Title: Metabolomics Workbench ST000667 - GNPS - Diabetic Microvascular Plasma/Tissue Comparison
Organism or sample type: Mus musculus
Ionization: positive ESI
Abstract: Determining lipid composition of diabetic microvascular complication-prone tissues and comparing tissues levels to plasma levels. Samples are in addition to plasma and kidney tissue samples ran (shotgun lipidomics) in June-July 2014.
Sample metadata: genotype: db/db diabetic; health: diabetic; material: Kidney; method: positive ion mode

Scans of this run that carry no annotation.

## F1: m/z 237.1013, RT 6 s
88.936 [6%]
98.976 [19%]
114.952 [4%]
116.968 [100%]
134.977 [9%]
158.995 [9%]
159.032 [6%]
195.035 [80%]

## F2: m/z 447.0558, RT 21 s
112.889 [25%]
114.886 [30%]
262.744 [34%]
264.740 [47%]
271.084 [21%]
315.069 [41%]
336.670 [24%]
338.669 [100%]
340.665 [56%]
359.055 [20%]

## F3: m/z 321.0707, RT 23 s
112.896 [100%]
114.892 [48%]
138.938 [20%]
140.935 [12%]
186.826 [9%]
188.824 [13%]
220.943 [12%]
244.789 [10%]
246.783 [44%]
321.068 [18%]

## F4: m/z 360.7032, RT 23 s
104.107 [8%]
112.896 [100%]
114.893 [56%]
188.821 [4%]
260.759 [6%]
262.758 [86%]
284.802 [14%]
286.803 [24%]

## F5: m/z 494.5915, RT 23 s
112.895 [100%]
114.894 [52%]
246.786 [32%]
248.941 [27%]
262.764 [23%]
264.754 [65%]
310.850 [35%]
320.721 [28%]
336.688 [42%]
338.689 [46%]

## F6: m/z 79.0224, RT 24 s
61.010 [16%]
62.017 [6%]
62.989 [12%]
63.996 [100%]
79.019 [68%]

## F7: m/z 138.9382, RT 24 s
61.013 [9%]
63.999 [40%]
79.022 [100%]
138.938 [59%]

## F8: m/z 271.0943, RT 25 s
112.896 [39%]
114.893 [43%]
188.817 [3%]
197.062 [6%]
271.095 [100%]

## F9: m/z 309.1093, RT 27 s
112.896 [35%]
136.940 [9%]
153.031 [5%]
210.871 [9%]
234.916 [3%]
251.103 [2%]
292.201 [3%]
309.108 [100%]

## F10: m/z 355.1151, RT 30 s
114.893 [3%]
123.081 [4%]
136.940 [7%]
153.034 [7%]
180.048 [8%]
225.052 [18%]
281.100 [3%]
294.930 [21%]
294.988 [4%]
355.119 [100%]

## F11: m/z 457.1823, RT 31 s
137.035 [2%]
153.034 [4%]
253.081 [3%]
313.105 [4%]
327.117 [6%]
357.129 [18%]
359.146 [7%]
380.999 [3%]
396.918 [7%]
457.184 [100%]

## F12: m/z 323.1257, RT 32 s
96.927 [16%]
112.894 [5%]
114.889 [3%]
137.096 [3%]
180.975 [2%]
193.083 [7%]
207.047 [2%]
250.178 [3%]
262.979 [3%]
323.127 [100%]
